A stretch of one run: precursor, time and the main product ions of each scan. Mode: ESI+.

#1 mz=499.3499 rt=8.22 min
137.0665|13.2
177.0919|18.3
205.0853|16.2
459.2855|15.0
497.2728|13.7
497.3234|37.9
497.3604|100.0

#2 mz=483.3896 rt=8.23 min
321.2784|21.8
395.2945|8.7
399.3232|10.6
437.3022|6.5
453.3604|8.0
480.3199|13.1
481.2571|17.8
481.3657|100.0

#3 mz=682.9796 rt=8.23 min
99.0869|22.5
108.0910|26.9
115.0809|28.4
117.0967|100.0
157.1078|23.5
175.1373|71.3
186.1289|23.4
233.1776|52.9
477.2707|29.2
651.3882|23.9

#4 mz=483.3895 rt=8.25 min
187.0435|2.5
321.2790|5.3
399.3197|2.3
453.3725|3.5
480.3168|1.8
480.3558|1.3
481.2662|2.7
481.3177|3.1
481.3646|11.7
483.3832|100.0

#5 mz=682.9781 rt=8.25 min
103.0452|37.0
108.0919|47.2
117.0960|89.6
157.1266|34.1
175.1377|100.0
233.1780|46.0
389.2565|34.6
477.2709|32.2
593.3504|41.9
651.3962|35.5

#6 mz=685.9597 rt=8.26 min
99.0863|36.9
117.0961|100.0
157.1082|36.3
157.1257|33.8
175.1383|62.3
233.1805|52.9
389.2528|38.3
419.2261|40.7
593.3449|34.4
651.3908|50.0

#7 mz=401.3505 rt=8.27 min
81.0761|8.5
97.0703|65.0
109.0700|100.0
121.1060|10.7
123.0851|21.5
135.1219|9.9
159.1214|8.5
299.2397|16.0
365.3235|8.5
383.3336|27.0

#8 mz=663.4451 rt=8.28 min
117.0965|100.0
157.1255|30.9
175.1373|70.5
233.1780|39.4
375.2010|27.0
389.2555|39.5
433.2408|40.7
491.2848|43.1
549.3270|32.6
607.3651|44.8

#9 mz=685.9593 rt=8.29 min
99.0870|43.6
103.0441|38.8
117.0952|100.0
157.1090|36.9
175.1375|52.0
233.1786|45.2
419.2247|34.1
477.2676|39.4
593.3475|35.5
651.3930|51.0

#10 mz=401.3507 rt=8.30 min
95.0908|9.2
97.0702|64.7
109.0698|100.0
110.0737|8.3
121.1064|8.5
123.0853|18.1
135.1215|8.5
147.1213|9.0
299.2399|14.3
383.3330|20.9

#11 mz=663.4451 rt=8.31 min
103.0452|45.3
117.0954|100.0
175.1367|79.4
233.1794|38.8
331.2127|34.4
389.2525|46.1
433.2396|39.8
447.2945|42.7
549.3209|48.9
607.3657|45.3

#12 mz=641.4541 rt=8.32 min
99.0861|30.0
108.0912|64.6
115.0799|34.3
117.0953|100.0
157.1266|47.4
175.1355|75.4
233.1775|55.6
313.2001|31.3
389.2180|26.8
612.4151|33.9

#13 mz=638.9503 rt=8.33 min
99.0856|25.1
108.0926|41.2
117.0604|32.9
117.0954|93.1
157.1263|37.6
175.1362|100.0
233.1776|45.3
447.2531|31.4
612.4152|55.9
612.9177|28.2

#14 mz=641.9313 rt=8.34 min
115.0806|29.9
117.0595|31.6
117.0953|100.0
175.1376|77.8
313.2000|32.4
389.2120|40.1
447.2558|36.9
563.3405|31.0
612.4160|44.8
621.3796|31.0

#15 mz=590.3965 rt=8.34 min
117.0963|32.1
175.1362|20.6
313.2019|19.1
331.2125|17.4
443.2677|14.9
447.2909|23.0
554.3710|100.0
554.8767|58.1
555.3805|38.6
587.3575|15.6

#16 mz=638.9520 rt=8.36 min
117.0591|45.9
117.0965|100.0
157.1271|38.4
175.1376|61.4
389.2140|38.0
447.2594|60.1
505.2979|33.8
612.4232|37.3
612.9196|45.2
621.3866|37.6

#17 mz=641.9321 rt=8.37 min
117.0597|49.2
117.0959|100.0
175.1369|76.7
233.1776|41.6
313.2038|42.5
389.2522|50.9
447.2605|66.0
505.3008|55.5
563.3391|48.0
612.4190|51.8

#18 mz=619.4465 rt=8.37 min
87.0490|66.8
108.0917|50.9
115.0819|51.9
117.0963|100.0
157.1264|31.4
175.1377|68.6
477.9917|32.5
540.0032|69.1
583.4052|34.3
617.4354|29.9

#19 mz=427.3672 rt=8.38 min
137.1024|11.0
149.1010|19.0
163.1176|6.6
165.0958|100.0
166.0984|15.4
177.0951|10.9
191.1096|21.0
203.1107|7.5
205.1261|14.0
219.1432|11.3

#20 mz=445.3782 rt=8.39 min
149.1016|8.0
163.1198|7.0
165.0956|100.0
166.0988|8.5
175.1167|6.9
177.0941|10.9
191.1104|11.9
203.1128|9.1
205.1252|22.2
427.3564|11.2

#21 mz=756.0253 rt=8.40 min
99.0853|28.2
103.0435|20.2
115.0808|26.2
117.0961|100.0
157.1091|25.9
157.1258|37.0
175.1367|62.4
186.1302|23.2
233.1786|35.9
389.2560|28.4

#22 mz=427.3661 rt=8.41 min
149.1012|16.4
163.1158|13.1
165.0953|100.0
166.0994|14.0
175.1165|6.0
177.0945|10.7
191.1103|15.3
203.1095|7.8
205.1256|13.1
219.1413|5.4

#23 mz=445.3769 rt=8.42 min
81.0785|8.9
149.0992|18.2
165.0953|100.0
166.1001|7.2
177.0945|12.4
191.1082|7.5
205.1276|16.7
219.1425|8.6
231.1397|10.2
427.3575|12.8

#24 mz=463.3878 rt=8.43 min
149.1014|10.1
163.1162|12.6
165.0953|100.0
166.0980|12.2
177.0948|13.8
191.1110|10.1
203.1113|11.6
205.1277|21.0
427.3586|23.0
428.3670|8.0

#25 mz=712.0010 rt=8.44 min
99.0860|24.5
103.0445|27.2
115.0805|24.3
117.0965|100.0
157.1080|30.7
175.1363|89.1
186.1276|25.5
233.1765|42.7
419.2227|23.7
709.4423|25.6

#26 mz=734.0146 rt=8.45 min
87.0501|26.6
117.0966|100.0
133.0910|19.2
157.1264|25.7
175.1369|70.8
233.1783|30.3
389.2526|24.3
505.3335|18.4
579.3383|21.6
730.4918|44.2

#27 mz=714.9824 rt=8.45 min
103.0453|45.1
117.0964|100.0
175.1380|81.1
186.1281|54.4
233.1790|50.5
313.2022|40.7
477.2675|51.4
535.3100|44.7
651.3904|45.1
709.4370|45.3

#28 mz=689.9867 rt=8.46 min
99.0863|30.1
115.0820|25.3
117.0956|100.0
157.1281|28.4
175.1367|67.4
233.1778|30.6
433.2440|23.9
491.2824|24.1
607.3655|23.1
665.4070|23.1

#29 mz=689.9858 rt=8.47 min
87.0502|24.8
99.0862|27.1
103.0448|40.2
117.0956|100.0
157.1272|42.9
175.1376|67.5
233.1803|32.8
389.2550|27.0
433.2417|29.1
607.3669|26.0

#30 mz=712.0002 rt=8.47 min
103.0439|40.8
117.0959|100.0
157.1269|40.5
175.1369|92.6
186.1299|33.3
233.1782|45.1
389.2534|35.3
419.2293|33.4
477.2696|36.8
708.4882|31.4

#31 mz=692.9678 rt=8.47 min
117.0955|100.0
157.1273|52.1
175.1369|94.7
233.1788|54.5
375.2032|50.6
389.2532|53.0
433.2404|45.5
549.3286|46.5
607.3662|61.0
665.4042|47.6

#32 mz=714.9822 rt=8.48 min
117.0966|100.0
131.0747|29.2
157.1082|25.5
175.1367|52.0
186.1286|25.6
233.1787|30.2
389.2532|28.9
419.2256|28.0
535.3101|26.1
709.4343|30.4

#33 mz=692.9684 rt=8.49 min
103.0442|50.9
117.0963|100.0
157.1271|56.3
175.1375|46.9
375.2045|41.3
433.2417|51.9
447.2949|37.9
491.2846|38.5
607.3651|46.9
665.4086|41.6

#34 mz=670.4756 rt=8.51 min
87.0498|33.6
99.0846|31.3
108.0900|41.1
115.0805|33.6
117.0961|100.0
157.1262|24.3
175.1366|55.2
233.1801|27.5
389.2475|25.0
667.4839|24.0

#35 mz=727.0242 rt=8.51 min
87.0488|32.8
99.0872|24.2
108.0914|25.2
115.0801|34.4
117.0964|100.0
131.0760|38.5
157.1264|38.7
175.1386|91.1
233.1788|43.4
505.3405|26.1

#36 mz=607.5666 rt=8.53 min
109.1067|14.3
135.1215|21.3
149.1362|18.2
163.1524|14.4
175.1404|14.0
179.1836|14.6
189.1680|15.8
285.2614|17.8
369.3540|100.0
370.3573|36.0

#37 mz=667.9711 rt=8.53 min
87.0504|31.3
99.0849|33.4
117.0968|100.0
175.1367|74.9
233.1768|45.3
389.2513|34.6
447.2926|25.3
505.3065|29.0
563.3507|28.2
665.4587|33.9

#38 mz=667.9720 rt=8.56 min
117.0962|100.0
175.1379|86.8
233.1786|43.6
389.2530|54.9
505.3020|44.1
563.3396|39.1
621.3848|39.9
664.7635|37.4
665.1017|61.0
665.4365|44.1

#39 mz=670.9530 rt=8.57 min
117.0593|44.4
117.0957|100.0
175.1383|67.0
233.1799|47.2
389.2521|51.1
447.2593|52.1
447.2905|44.6
505.2987|49.1
563.3412|54.6
621.3927|47.0

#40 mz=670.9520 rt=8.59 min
117.0600|6.0
117.0962|14.9
175.1379|9.3
186.1275|6.1
389.2201|6.0
389.2575|9.0
447.2629|7.0
563.3445|7.7
641.4346|5.2
670.9421|100.0

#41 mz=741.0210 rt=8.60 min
99.0861|30.6
103.0442|29.1
108.0911|30.8
115.0802|39.6
117.0958|100.0
157.1263|48.5
175.1381|81.6
186.1290|25.9
233.1779|51.1
447.2939|47.3

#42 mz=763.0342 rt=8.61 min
99.0861|30.8
108.0919|27.7
115.0801|28.6
117.0962|100.0
157.1083|26.8
157.1260|47.1
175.1383|67.6
186.1290|30.3
233.1794|24.7
389.2544|24.4

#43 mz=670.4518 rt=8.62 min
99.0868|42.2
117.0602|36.7
117.0956|100.0
175.1380|57.5
233.1786|43.3
389.2174|39.2
389.2511|35.9
447.2926|53.6
505.3405|35.9
563.3525|38.2

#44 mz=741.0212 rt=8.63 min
99.0859|28.3
103.0440|33.8
115.0802|27.3
117.0958|100.0
157.1269|36.1
175.1369|72.2
233.1794|43.8
389.2534|24.8
447.2951|30.5
505.3373|24.3

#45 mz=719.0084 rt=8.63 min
103.0445|25.2
108.0910|30.7
115.0803|38.1
117.0962|100.0
157.1084|24.4
157.1278|31.0
161.0860|28.0
175.1378|73.2
233.1784|35.5
389.2539|26.5

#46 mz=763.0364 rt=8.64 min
99.0855|32.2
103.0444|25.4
115.0795|30.2
117.0961|100.0
157.1270|43.7
175.1376|89.2
233.1782|35.1
637.3768|26.6
759.5156|54.8
760.0092|30.0

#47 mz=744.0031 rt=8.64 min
117.0959|100.0
157.1269|34.4
175.1372|79.0
186.1292|42.2
233.1786|49.0
389.2518|42.7
447.2962|43.5
505.3345|34.5
535.3127|34.2
709.4343|39.0

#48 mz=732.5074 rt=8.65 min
87.0518|27.7
99.0854|36.0
108.0917|31.1
117.0966|100.0
175.1360|69.3
205.1107|28.8
233.1768|41.7
477.2682|25.1
709.4384|32.6
729.4674|30.2

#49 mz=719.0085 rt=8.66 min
103.0438|38.0
117.0961|100.0
157.1093|26.3
157.1270|28.9
175.1374|66.1
233.1784|32.6
389.2533|29.4
447.2949|26.2
549.3246|23.8
607.3679|23.2

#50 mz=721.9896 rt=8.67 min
103.0446|38.0
117.0966|100.0
175.1364|66.3
186.1286|48.4
233.1777|42.1
433.2410|39.7
447.2961|45.7
491.2849|50.2
607.3660|39.8
665.4071|37.7

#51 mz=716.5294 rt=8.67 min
117.0959|100.0
157.1265|51.6
175.1372|89.2
233.1777|35.5
389.2563|41.9
713.4650|62.9
713.7988|52.9
714.1307|58.9
714.4774|78.7
714.9832|49.2

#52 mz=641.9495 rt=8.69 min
117.0963|100.0
157.1092|26.4
175.1369|57.8
313.2018|27.4
331.2121|30.9
389.2534|71.5
447.2951|82.7
505.3392|57.0
563.3785|40.4
621.4173|45.3

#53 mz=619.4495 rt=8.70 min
117.0959|100.0
157.1266|36.0
175.1372|73.1
177.1175|44.8
389.2511|48.9
447.2957|39.3
505.3397|32.1
539.3018|31.8
563.3801|33.9
597.3472|48.2

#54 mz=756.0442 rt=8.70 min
99.0854|43.8
108.0908|35.4
115.0809|32.3
117.0963|100.0
157.1276|38.5
175.1364|75.5
177.1159|25.9
186.1293|28.7
233.1776|47.9
389.2514|26.7

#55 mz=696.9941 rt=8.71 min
87.0502|32.5
99.0858|35.6
115.0808|35.2
117.0588|36.0
117.0960|98.7
157.1264|41.4
175.1380|100.0
233.1793|51.1
389.2542|39.5
447.2588|34.2

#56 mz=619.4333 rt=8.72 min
117.0959|100.0
133.0901|23.0
175.1373|57.9
313.2011|35.9
389.2521|29.9
447.2945|39.5
481.2655|24.0
505.3390|32.9
540.0060|28.9
597.3445|26.0

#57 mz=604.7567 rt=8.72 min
117.0965|100.0
133.0905|42.7
175.1362|79.9
177.1169|41.2
331.2123|39.1
389.2529|63.9
437.2386|42.2
447.2961|53.1
505.3374|61.0
563.3787|43.3

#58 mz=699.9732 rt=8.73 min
117.0595|5.0
117.0957|11.8
175.1374|8.0
389.2514|5.9
447.2592|5.6
447.2939|5.9
505.3011|5.2
563.3463|5.1
621.3842|5.4
699.9637|100.0

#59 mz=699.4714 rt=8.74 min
117.0965|9.6
175.1373|9.6
233.1778|4.3
389.2180|4.4
389.2563|5.9
447.2960|6.6
505.3020|5.3
563.3444|4.8
679.4246|4.2
699.4620|100.0

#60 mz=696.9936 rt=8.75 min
115.0811|34.0
117.0597|28.0
117.0964|100.0
157.1262|26.5
175.1379|62.8
233.1783|28.9
389.2541|31.8
447.2617|33.2
505.3004|26.3
621.3805|29.4

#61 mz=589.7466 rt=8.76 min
87.0496|35.2
117.0961|100.0
133.0911|47.7
175.1374|74.3
331.2152|38.5
389.2565|60.1
447.2951|85.1
505.3379|54.9
563.3853|36.1
567.3393|46.7

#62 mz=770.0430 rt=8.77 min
99.0848|31.3
108.0912|26.2
115.0805|27.4
117.0958|100.0
157.1269|36.6
175.1367|87.0
186.1291|28.9
233.1787|45.8
389.2533|27.8
767.4829|27.2

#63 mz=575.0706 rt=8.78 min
117.0955|56.4
133.0893|45.4
175.1361|42.8
313.2046|35.9
331.2133|34.7
349.1844|62.4
389.2537|87.9
407.2235|36.9
447.2929|100.0
505.3345|49.4

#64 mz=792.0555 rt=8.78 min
87.0499|25.3
99.0866|28.3
115.0804|39.2
117.0964|100.0
157.1268|41.5
175.1380|85.4
233.1802|44.7
447.2958|26.4
753.4588|28.1
788.5319|28.7

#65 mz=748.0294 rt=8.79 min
99.0858|34.4
108.0908|32.9
117.0960|100.0
175.1371|76.2
233.1783|37.2
389.2531|33.8
744.8470|89.3
745.1799|91.5
745.5141|61.7
745.8481|41.2

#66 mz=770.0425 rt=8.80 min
108.0917|27.6
117.0956|100.0
157.1256|37.7
175.1373|78.4
233.1788|44.1
389.2562|34.1
447.2960|36.3
651.3911|27.9
709.4348|30.9
767.4777|28.0

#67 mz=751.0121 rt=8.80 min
117.0963|100.0
157.1079|45.4
157.1272|41.9
175.1375|68.0
389.2517|48.7
447.2928|56.4
505.3354|43.2
723.4507|46.8
747.4836|51.0
747.8195|51.6

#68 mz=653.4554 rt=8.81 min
87.0507|33.8
89.0660|33.3
99.0859|29.1
115.0807|29.6
117.0961|100.0
133.0910|48.5
157.1276|32.9
175.1375|46.7
233.1790|38.5
389.2527|28.2

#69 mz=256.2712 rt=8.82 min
69.0754|7.7
70.0712|6.7
83.0922|6.2
84.0873|20.6
97.1070|3.8
98.1039|3.6
126.1323|2.9
238.2565|20.5
239.2555|4.8
256.2675|100.0

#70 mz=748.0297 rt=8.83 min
99.0860|26.5
115.0792|24.5
117.0961|72.4
157.1256|26.8
175.1375|57.5
233.1797|35.3
744.8468|86.4
745.1833|100.0
745.5164|72.1
745.8522|40.9

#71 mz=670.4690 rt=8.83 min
117.0965|99.6
175.1382|84.8
186.1286|34.8
313.2005|39.9
331.2111|36.5
389.2537|86.2
447.2938|84.9
505.3381|100.0
563.3776|63.8
621.4198|50.9

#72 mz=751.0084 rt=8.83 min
117.0959|100.0
157.1265|53.3
175.1380|98.4
186.1283|56.9
389.2560|49.4
447.2956|47.3
491.2854|48.8
723.4575|50.1
747.8244|76.9
748.1545|59.1

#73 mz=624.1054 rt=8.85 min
99.0855|20.6
117.0963|54.1
133.0913|27.6
175.1365|33.3
233.1777|19.5
389.2568|24.5
447.2948|23.2
505.3364|24.4
563.3770|21.3
622.0311|100.0

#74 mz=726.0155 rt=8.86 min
108.0911|27.0
115.0799|28.0
117.0603|26.2
117.0958|100.0
157.1267|33.7
175.1368|72.6
186.1283|25.4
233.1791|45.6
389.2527|34.8
447.2913|29.1

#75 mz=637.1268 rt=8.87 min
117.0959|100.0
133.0907|58.8
175.1369|91.7
389.2539|64.6
447.2952|59.9
505.3357|53.6
563.3759|46.0
634.7424|77.8
635.0762|60.4
635.4175|49.3

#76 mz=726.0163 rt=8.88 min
99.0856|27.8
117.0963|100.0
157.1272|34.0
175.1375|61.8
233.1782|35.0
389.2188|24.7
389.2532|26.4
447.2587|24.4
447.2938|26.6
505.3358|28.3

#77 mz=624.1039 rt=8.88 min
117.0963|51.1
133.0911|29.6
175.1373|25.5
389.2561|39.6
437.2382|23.7
447.2960|42.0
505.3379|32.9
611.3613|26.6
621.4268|27.9
622.0309|100.0

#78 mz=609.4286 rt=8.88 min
117.0959|100.0
133.0898|66.0
175.1372|92.1
233.1785|38.6
389.2546|76.0
393.2118|44.6
447.2962|86.2
505.3394|55.3
509.2953|39.8
567.3395|45.1

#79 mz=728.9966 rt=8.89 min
115.0813|39.6
117.0597|41.3
117.0964|93.5
157.1267|47.7
175.1376|100.0
233.1786|45.4
389.2540|54.0
447.2622|42.1
447.2951|51.6
505.3340|41.9

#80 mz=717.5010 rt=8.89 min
115.0807|47.3
117.0956|100.0
157.1276|30.5
175.1375|88.5
233.1780|46.1
389.2550|31.8
447.2593|30.7
505.2979|30.3
563.3405|37.1
679.4271|30.9

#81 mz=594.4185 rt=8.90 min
117.0963|100.0
133.0910|51.5
175.1374|80.4
349.1858|50.5
389.2484|89.6
447.2954|91.1
505.3326|83.0
523.3129|55.1
563.3743|50.9
581.3561|51.4

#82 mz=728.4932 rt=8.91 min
115.0799|5.6
117.0966|17.5
157.1278|6.9
175.1376|12.6
233.1800|6.2
389.2552|8.6
447.2626|5.6
447.2937|6.8
505.3394|6.2
728.4838|100.0

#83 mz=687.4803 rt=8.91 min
89.0653|27.9
99.0862|36.7
115.0807|37.8
117.0963|100.0
133.0917|62.6
157.1272|39.4
175.1379|58.6
177.1184|41.1
233.1791|32.9
393.2156|27.1

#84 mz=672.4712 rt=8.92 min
99.0857|8.6
115.0798|9.7
117.0963|20.0
133.0911|17.2
175.1376|11.5
177.1163|9.2
669.4450|29.0
669.9527|16.4
670.4578|100.0
670.9616|70.3

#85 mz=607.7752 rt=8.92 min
87.0507|46.9
117.0968|77.8
175.1380|44.4
389.2534|53.5
393.2110|40.1
447.2957|64.4
505.3397|51.3
605.3951|100.0
605.7279|90.8
606.0602|42.4

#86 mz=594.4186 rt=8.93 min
117.0960|100.0
133.0904|35.3
175.1375|49.5
313.2019|38.3
331.2098|36.9
389.2520|72.8
447.2932|69.8
505.3325|53.5
563.3792|47.8
581.3502|40.6

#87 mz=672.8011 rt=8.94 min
115.0799|13.2
117.0963|30.1
133.0913|22.9
175.1383|13.7
177.1183|14.6
447.2954|14.2
669.4470|21.4
669.9566|14.4
670.4590|100.0
670.9603|81.2

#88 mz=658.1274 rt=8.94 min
87.0499|40.9
99.0863|48.9
115.0804|42.5
117.0961|100.0
133.0905|73.1
157.1265|40.0
175.1372|84.9
177.1161|55.9
233.1782|40.0
447.2939|37.3

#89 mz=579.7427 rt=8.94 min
117.0960|97.8
133.0899|37.5
175.1387|75.2
313.2020|49.1
331.2131|55.9
363.2006|46.8
389.2555|78.7
447.2964|100.0
505.3355|74.6
563.3729|42.4

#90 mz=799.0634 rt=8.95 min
99.0865|35.5
115.0797|44.6
117.0959|100.0
157.1260|56.8
175.1367|93.4
186.1281|37.6
233.1774|48.7
389.2540|34.3
447.2958|51.7
795.5374|36.0

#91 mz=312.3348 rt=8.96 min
88.0815|100.0
120.0483|11.2
121.0320|13.3
151.0450|12.1
197.0488|13.4
310.3201|20.0

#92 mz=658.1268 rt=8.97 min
99.0856|56.3
115.0806|40.1
117.0959|100.0
133.0907|59.3
157.1275|43.2
175.1390|74.5
389.2534|54.9
447.2970|59.3
563.3792|40.0
621.4171|37.7

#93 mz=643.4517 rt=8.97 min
89.0654|40.4
99.0872|45.5
115.0807|47.2
117.0965|100.0
133.0911|90.9
157.1279|47.9
175.1377|84.1
389.2522|47.7
447.2951|59.7
640.4153|39.2

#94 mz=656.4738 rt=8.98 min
99.0866|41.1
117.0965|100.0
133.0907|71.3
175.1374|65.6
177.1167|34.1
233.1794|38.2
389.2509|41.7
447.2969|54.3
505.3378|62.4
563.3790|38.0

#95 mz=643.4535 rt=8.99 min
99.0855|30.4
117.0962|100.0
133.0911|52.3
157.1278|29.9
175.1374|53.1
233.1802|28.7
389.2515|41.0
447.2956|52.0
505.3377|40.7
611.3662|34.1

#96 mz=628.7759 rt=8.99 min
117.0962|55.4
133.0911|28.5
175.1374|30.4
223.0678|54.7
285.0133|39.6
299.0656|54.0
355.0738|100.0
356.0743|42.4
359.0306|27.4
371.1045|37.5

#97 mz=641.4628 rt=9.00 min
117.0966|100.0
133.0901|53.6
175.1371|62.1
313.2020|35.4
389.2534|45.0
437.2391|36.8
447.2963|64.2
505.3368|56.8
553.3208|33.0
611.3597|36.5

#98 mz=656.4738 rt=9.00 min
117.0957|78.0
133.0908|38.7
175.1383|53.2
233.1779|35.1
389.2545|42.9
447.2966|58.3
505.3356|55.2
654.0901|76.7
654.4244|100.0
654.7599|73.1

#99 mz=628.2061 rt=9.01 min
223.0679|53.7
225.0474|23.6
285.0127|39.3
299.0651|52.8
300.0645|14.0
355.0729|100.0
356.0735|35.3
357.0706|19.6
359.0318|24.3
371.1046|22.9

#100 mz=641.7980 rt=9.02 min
117.0967|100.0
133.0912|62.4
175.1374|75.7
389.2529|75.5
447.2932|73.7
505.3377|60.4
563.3763|56.1
639.4127|60.0
639.7468|66.3
640.0855|48.8

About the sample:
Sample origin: Mus musculus
MS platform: impact
Extract: 50% methanol
Latitude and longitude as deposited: 32.84 N, 117.26 W
Health: healthy
Material: feces
Treatment: uninfected control
Time: day 14 post-infection
Method: LC-MS C18 positive ESI, maXis Impact
Infection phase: post
Repository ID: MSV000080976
